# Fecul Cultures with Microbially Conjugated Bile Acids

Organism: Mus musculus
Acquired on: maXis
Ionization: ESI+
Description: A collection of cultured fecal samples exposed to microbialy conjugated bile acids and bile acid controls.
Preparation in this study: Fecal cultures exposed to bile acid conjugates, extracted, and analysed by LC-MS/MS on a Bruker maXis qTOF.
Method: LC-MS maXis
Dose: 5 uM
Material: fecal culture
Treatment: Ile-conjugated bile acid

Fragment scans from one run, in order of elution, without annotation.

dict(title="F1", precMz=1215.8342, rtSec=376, peakList=[(431.253,34),(432.262,8),(433.250,5),(823.539,100),(824.453,1),(824.541,40),(825.545,20),(826.544,3),(827.525,3),(828.532,1),(1215.841,2)])

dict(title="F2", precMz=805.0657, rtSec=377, peakList=[(357.275,8),(358.278,2),(375.288,3),(410.324,5),(411.328,2),(415.279,100),(416.283,17),(433.290,15),(434.293,3),(456.306,1),(608.419,4),(608.923,3)])

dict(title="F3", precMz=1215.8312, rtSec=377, peakList=[(429.236,2),(431.251,56),(432.239,6),(432.268,4),(433.255,4),(625.453,2),(799.967,2),(823.531,100),(824.543,62),(825.543,23),(826.557,5),(827.520,3),(1215.828,2)])

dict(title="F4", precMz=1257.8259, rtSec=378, peakList=[(357.276,1),(415.283,2),(416.286,1),(471.222,3),(473.236,100),(474.239,24),(475.235,30),(476.240,5),(477.253,1),(807.566,2),(808.562,2),(829.539,3),(830.556,1),(864.509,1),(865.525,23),(866.531,14),(867.525,6),(868.527,4),(869.533,1)])

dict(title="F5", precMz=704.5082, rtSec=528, peakList=[(123.038,2),(123.116,2),(124.999,2),(137.055,5),(181.083,4),(184.072,100),(185.074,3),(215.045,2),(237.110,3),(271.119,4),(317.133,2),(335.218,6),(349.194,2),(357.153,3),(365.188,3),(381.191,3),(391.242,5),(421.211,2),(563.507,10),(564.510,3),(565.511,3),(566.560,3)])

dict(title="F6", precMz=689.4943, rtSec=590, peakList=[(123.044,6),(161.089,6),(180.075,6),(181.086,6),(183.057,8),(197.073,8),(209.076,10),(237.110,12),(241.100,6),(255.114,10),(267.118,8),(288.115,6),(295.109,8),(323.141,6),(329.159,9),(345.143,9),(349.268,6),(375.197,6),(384.168,9),(391.242,8),(552.534,8),(689.496,100)])

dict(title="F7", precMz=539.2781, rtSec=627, peakList=[(95.084,8),(163.068,8),(179.064,6),(181.083,20),(195.096,12),(207.094,7),(223.096,12),(237.110,12),(251.115,7),(279.157,8),(281.288,27),(282.277,100),(282.333,6),(283.114,11),(283.279,36),(284.284,10),(293.138,7),(295.108,13),(295.148,11),(299.302,17),(353.192,7),(409.217,8)])

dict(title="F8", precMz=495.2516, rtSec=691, peakList=[(121.060,26),(123.040,100),(137.056,61),(177.085,21),(179.066,30),(181.082,41),(193.083,54),(195.097,33),(197.074,24),(209.075,20),(211.093,19),(221.111,24),(223.094,27),(235.129,21),(237.107,39),(249.107,23),(251.122,45),(253.102,20),(255.115,21),(267.117,33),(279.119,26),(495.251,25)])

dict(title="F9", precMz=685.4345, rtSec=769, peakList=[(123.041,10),(137.057,11),(179.103,5),(181.083,6),(193.078,8),(195.100,14),(209.079,15),(221.117,5),(223.093,10),(237.109,10),(251.088,4),(255.122,6),(263.123,5),(267.121,5),(311.147,4),(323.150,5),(341.151,4),(367.172,6),(369.195,5),(383.205,5),(385.186,7),(685.436,100)])

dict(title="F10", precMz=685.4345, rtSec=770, peakList=[(123.038,11),(137.055,10),(181.079,5),(193.083,5),(207.097,4),(209.076,7),(237.109,7),(239.123,4),(251.122,4),(253.148,4),(255.120,11),(293.135,7),(295.150,5),(297.131,4),(325.170,5),(329.148,6),(353.158,4),(366.156,5),(369.188,5),(381.206,5),(385.176,5),(685.434,100)])

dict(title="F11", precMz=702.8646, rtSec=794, peakList=[(97.099,3),(123.039,3),(123.117,3),(137.050,2),(158.960,12),(179.096,3),(226.950,100),(227.947,3),(228.954,5),(237.141,2),(243.940,3),(251.239,3),(252.235,2),(253.106,3),(294.936,5),(296.905,2),(362.928,16),(381.172,3),(406.943,4),(430.912,8),(498.905,3),(563.495,18)])
